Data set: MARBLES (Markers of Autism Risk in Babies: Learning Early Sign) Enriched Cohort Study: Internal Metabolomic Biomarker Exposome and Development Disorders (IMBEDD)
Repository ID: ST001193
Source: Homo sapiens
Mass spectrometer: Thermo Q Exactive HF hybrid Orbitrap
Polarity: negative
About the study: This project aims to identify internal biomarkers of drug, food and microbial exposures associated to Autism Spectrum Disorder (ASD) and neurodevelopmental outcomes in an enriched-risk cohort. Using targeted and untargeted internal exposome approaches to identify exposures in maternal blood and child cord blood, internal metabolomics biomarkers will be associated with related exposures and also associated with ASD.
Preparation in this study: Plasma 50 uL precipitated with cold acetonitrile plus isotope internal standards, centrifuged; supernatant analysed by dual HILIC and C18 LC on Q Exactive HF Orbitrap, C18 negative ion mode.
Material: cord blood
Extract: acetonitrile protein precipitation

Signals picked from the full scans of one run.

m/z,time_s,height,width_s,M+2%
448.872,68,4.7e4,5,-
170.127,68,4.5e4,5,-
470.892,68,4.4e4,2,-
858.719,68,4.2e4,2,-
394.834,68,4.1e4,9,-
614.819,68,3.1e4,3,-
448.853,68,1.6e5,9,-
432.879,68,1.3e5,8,-
706.748,68,1.2e5,5,-
600.781,68,7.6e4,7,-
281.912,68,7.0e4,8,-
546.809,68,6.6e4,7,-
378.860,68,6.2e4,5,-
624.783,68,6.2e4,6,-
556.795,68,5.6e4,6,-
614.798,68,5.5e4,3,-
145.038,68,5.5e4,8,-
117.218,68,5.3e4,2,-
790.730,68,4.8e4,5,-
338.888,68,4.0e4,3,-
199.171,68,3.5e4,9,-
117.211,68,3.6e5,1,-
207.051,68,6.0e4,137,-
163.025,68,4.5e4,127,-
226.937,68,1.3e5,10,-
338.868,68,9.2e4,8,-
722.722,68,8.2e4,5,-
638.780,68,6.9e4,6,-
488.824,68,6.6e4,9,-
554.818,68,4.8e4,3,-
548.808,68,4.5e4,2,-
678.753,68,4.1e4,3,-
169.124,69,3.6e5,7,-
404.863,69,2.8e5,9,-
239.166,69,1.5e5,8,-
600.802,69,9.0e4,8,-
622.806,69,6.5e4,10,-
660.761,69,5.6e4,3,-
506.811,69,4.7e4,7,-
466.825,69,4.3e4,6,-
246.075,69,4.3e4,6,-
164.072,69,3.7e4,5,-
91.029,69,3.6e4,2,-
460.806,69,3.3e4,2,-
806.725,69,2.8e4,1,-
417.887,69,2.8e4,3,-
554.797,69,1.7e5,9,-
129.963,69,1.6e5,12,-
572.769,69,5.6e4,7,-
450.830,69,5.2e4,8,-
464.806,69,4.9e4,6,-
117.211,69,4.0e5,4,-
117.232,69,1.6e5,3,-
532.814,69,1.3e5,7,-
117.190,69,1.3e5,2,-
142.983,69,8.4e4,17,-
354.841,69,6.7e4,10,-
256.903,69,5.5e4,7,-
354.862,69,4.8e4,7,-
472.833,69,4.3e4,7,-
330.034,69,3.4e4,3,-
296.883,70,4.5e5,11,-
470.835,70,1.9e5,10,-
380.865,70,1.4e5,11,-
638.759,70,1.3e5,7,-
472.850,70,1.0e5,8,-
548.788,70,7.1e4,7,-
404.846,70,6.8e4,9,-
294.899,70,6.5e4,8,-
332.880,70,5.1e4,6,-
199.134,70,3.4e4,5,-
464.847,70,2.9e4,4,-
212.921,70,5.2e5,14,-
130.958,70,4.8e5,22,-
302.912,70,2.7e5,16,-
270.880,70,1.0e5,13,-
310.873,70,9.3e4,11,-
532.793,70,6.0e4,8,-
394.860,70,4.2e4,8,-
592.773,70,3.6e4,2,-
652.774,70,3.0e4,2,-
312.897,70,2.7e4,3,-
534.791,70,2.6e4,2,-
338.873,70,9.1e4,10,-
352.849,70,8.5e4,9,-
112.993,70,7.0e4,3,-
226.911,70,5.8e4,9,-
534.812,70,4.1e4,5,-
470.856,70,3.8e4,8,-
286.875,70,3.7e4,10,-
354.848,70,3.7e4,4,-
544.767,70,3.7e4,3,-
170.950,70,3.4e4,6,-
500.824,70,3.2e4,2,-
245.067,70,3.1e4,2,-
600.823,70,2.9e4,2,-
480.801,70,5.1e4,2,-
312.870,70,4.0e4,9,-
438.824,70,3.8e4,8,-
616.798,70,3.4e4,2,-
